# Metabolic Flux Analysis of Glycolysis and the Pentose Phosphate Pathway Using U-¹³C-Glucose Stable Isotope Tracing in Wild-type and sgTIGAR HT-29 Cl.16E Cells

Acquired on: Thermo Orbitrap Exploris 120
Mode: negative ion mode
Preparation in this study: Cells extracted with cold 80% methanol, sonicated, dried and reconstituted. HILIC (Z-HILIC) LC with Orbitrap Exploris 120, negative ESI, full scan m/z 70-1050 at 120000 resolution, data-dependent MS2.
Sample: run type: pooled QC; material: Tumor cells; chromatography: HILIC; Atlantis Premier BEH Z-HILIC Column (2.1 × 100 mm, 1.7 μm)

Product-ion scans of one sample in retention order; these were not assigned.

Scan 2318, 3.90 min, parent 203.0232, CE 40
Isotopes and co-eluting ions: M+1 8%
mz, height
59.0139, 100
60.0176, 4
61.9885, 20
71.0260, 3
104.0476, 3
146.8934, 3
161.0111, 4
161.8253, 3
201.0719, 26
203.0248, 12

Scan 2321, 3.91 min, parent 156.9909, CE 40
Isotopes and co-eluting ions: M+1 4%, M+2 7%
mz, height
59.0140, 100
112.9227, 2

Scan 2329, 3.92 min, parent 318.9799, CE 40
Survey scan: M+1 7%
mz, height
59.0137, 4
93.9502, 4
117.8369, 4
118.9925, 5
168.9895, 9
178.9848, 5
201.0712, 38
202.0788, 100
203.0873, 93
318.9771, 5

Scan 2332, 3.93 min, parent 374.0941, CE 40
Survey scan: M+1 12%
mz, height
61.9884, 12
180.1652, 4
186.8852, 4
201.0714, 32
202.0788, 100
202.1027, 5
203.0866, 81
206.9948, 4
341.3037, 4

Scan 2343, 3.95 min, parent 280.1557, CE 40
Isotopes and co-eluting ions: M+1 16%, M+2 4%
mz, height
89.9079, 4
134.0733, 5
136.0894, 4
191.1445, 9
201.0712, 28
202.0788, 100
203.0866, 82
209.1550, 4
280.1576, 7

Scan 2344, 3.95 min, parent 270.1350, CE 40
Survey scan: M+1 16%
mz, height
104.8500, 4
139.0765, 4
201.0715, 28
202.0788, 100
203.0873, 94
219.8588, 4
270.1354, 5

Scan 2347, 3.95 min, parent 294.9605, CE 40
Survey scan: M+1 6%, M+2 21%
mz, height
50.0632, 4
59.0139, 45
130.9437, 3
156.9906, 5
201.0710, 27
202.0788, 100
203.0871, 71

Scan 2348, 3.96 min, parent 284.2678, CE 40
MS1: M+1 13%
mz, height
147.9667, 4
199.2381, 4
201.0718, 35
202.0271, 4
202.0788, 100
203.0869, 80
284.2679, 33

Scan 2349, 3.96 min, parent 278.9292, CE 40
mz, height
59.0139, 36
63.0035, 4
141.0168, 10
201.0717, 33
202.0788, 100
203.0870, 81

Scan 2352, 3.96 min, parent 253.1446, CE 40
mz, height
201.0703, 29
202.0788, 100
203.0867, 83
209.1553, 15
244.2928, 4

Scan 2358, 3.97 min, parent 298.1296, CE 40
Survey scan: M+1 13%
mz, height
201.0712, 33
202.0788, 100
203.0869, 87
254.1407, 6
266.1376, 4
266.1999, 4
298.1305, 16

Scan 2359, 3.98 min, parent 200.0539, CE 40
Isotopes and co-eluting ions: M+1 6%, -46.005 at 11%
mz, height
59.0140, 37
74.0248, 63
118.0511, 100
124.9585, 8
200.0569, 21

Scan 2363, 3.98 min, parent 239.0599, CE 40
mz, height
59.0139, 89
66.0066, 5
74.9910, 7
81.9536, 4
89.0248, 4
91.0225, 8
112.0135, 4
141.0169, 22
141.0804, 4
201.0720, 33
202.0788, 100
203.0868, 87
206.9974, 5
223.0285, 81

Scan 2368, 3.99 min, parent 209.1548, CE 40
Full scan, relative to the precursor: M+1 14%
mz, height
100.9197, 3
120.0218, 3
121.0299, 10
201.0718, 33
202.0788, 100
203.0871, 81
209.1543, 23

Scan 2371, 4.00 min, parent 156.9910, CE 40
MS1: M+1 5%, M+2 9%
mz, height
59.0139, 100
112.9226, 7

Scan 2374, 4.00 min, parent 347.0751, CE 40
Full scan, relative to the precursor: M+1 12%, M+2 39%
mz, height
182.8896, 4
201.0709, 33
202.0788, 100
203.0867, 79

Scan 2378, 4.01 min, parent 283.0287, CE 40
mz, height
59.0140, 18
85.1120, 3
151.0267, 7
165.9355, 4
201.0251, 10
201.0718, 25
202.0788, 100
203.0868, 74

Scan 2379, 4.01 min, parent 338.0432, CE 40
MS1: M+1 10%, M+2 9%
mz, height
59.0141, 5
61.9885, 9
73.0188, 4
107.8743, 3
201.0715, 31
202.0788, 100
203.0873, 75
237.0911, 16

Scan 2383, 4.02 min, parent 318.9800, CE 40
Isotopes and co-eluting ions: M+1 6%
mz, height
53.0198, 3
120.0331, 4
168.9903, 7
194.9837, 4
201.0710, 33
202.0788, 100
203.0874, 82

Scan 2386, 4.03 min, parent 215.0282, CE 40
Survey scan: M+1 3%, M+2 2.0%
mz, height
61.9884, 100
130.0512, 4
171.0774, 2
201.0717, 8
202.0788, 32
203.0869, 28
215.0278, 4

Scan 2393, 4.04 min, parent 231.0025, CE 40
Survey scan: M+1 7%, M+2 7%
mz, height
61.9884, 100
62.0108, 2
130.0512, 7
201.0711, 19
202.0788, 57
203.0871, 47

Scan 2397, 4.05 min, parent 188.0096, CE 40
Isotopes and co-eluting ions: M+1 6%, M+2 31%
mz, height
99.9258, 5
128.0358, 11
130.0511, 100
164.8456, 4
188.0102, 16

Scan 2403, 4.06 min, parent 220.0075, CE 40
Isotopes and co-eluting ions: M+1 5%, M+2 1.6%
mz, height
53.8919, 2
59.0138, 3
61.9884, 23
75.0088, 46
117.0193, 3
135.0300, 100
201.0710, 25
202.0788, 76
203.0869, 62
220.0081, 3

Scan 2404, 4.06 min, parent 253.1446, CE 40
mz, height
154.0614, 4
201.0716, 27
202.0788, 100
203.0865, 88
209.1551, 14
218.0644, 3

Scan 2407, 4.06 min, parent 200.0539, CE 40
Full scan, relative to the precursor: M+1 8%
mz, height
59.0138, 37
74.0249, 68
118.0511, 100
175.8512, 10
200.0565, 8

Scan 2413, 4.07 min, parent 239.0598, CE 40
mz, height
59.0139, 46
67.0890, 4
74.9909, 6
141.0172, 5
194.9070, 5
201.0715, 27
202.0788, 100
202.1028, 5
203.0874, 84
206.9987, 4
223.0286, 93

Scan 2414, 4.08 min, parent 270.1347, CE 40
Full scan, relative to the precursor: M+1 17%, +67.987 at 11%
mz, height
183.0670, 5
201.0721, 28
202.0788, 100
203.0867, 97

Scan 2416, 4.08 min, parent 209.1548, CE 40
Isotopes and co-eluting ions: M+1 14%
mz, height
61.9884, 36
79.9576, 11
120.0219, 7
121.0298, 20
124.0075, 74
157.0718, 3
201.0711, 28
202.0561, 3
202.0788, 100
203.0872, 83
209.1553, 32

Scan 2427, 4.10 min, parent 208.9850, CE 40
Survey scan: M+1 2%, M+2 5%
mz, height
61.9884, 44
79.9574, 13
121.0295, 3
124.0075, 100
201.0716, 2
202.0788, 6
203.0870, 5
208.9854, 3

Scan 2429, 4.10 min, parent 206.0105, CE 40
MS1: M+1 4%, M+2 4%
mz, height
79.9575, 17
124.0075, 100
201.0718, 11
202.0788, 39
203.0871, 34
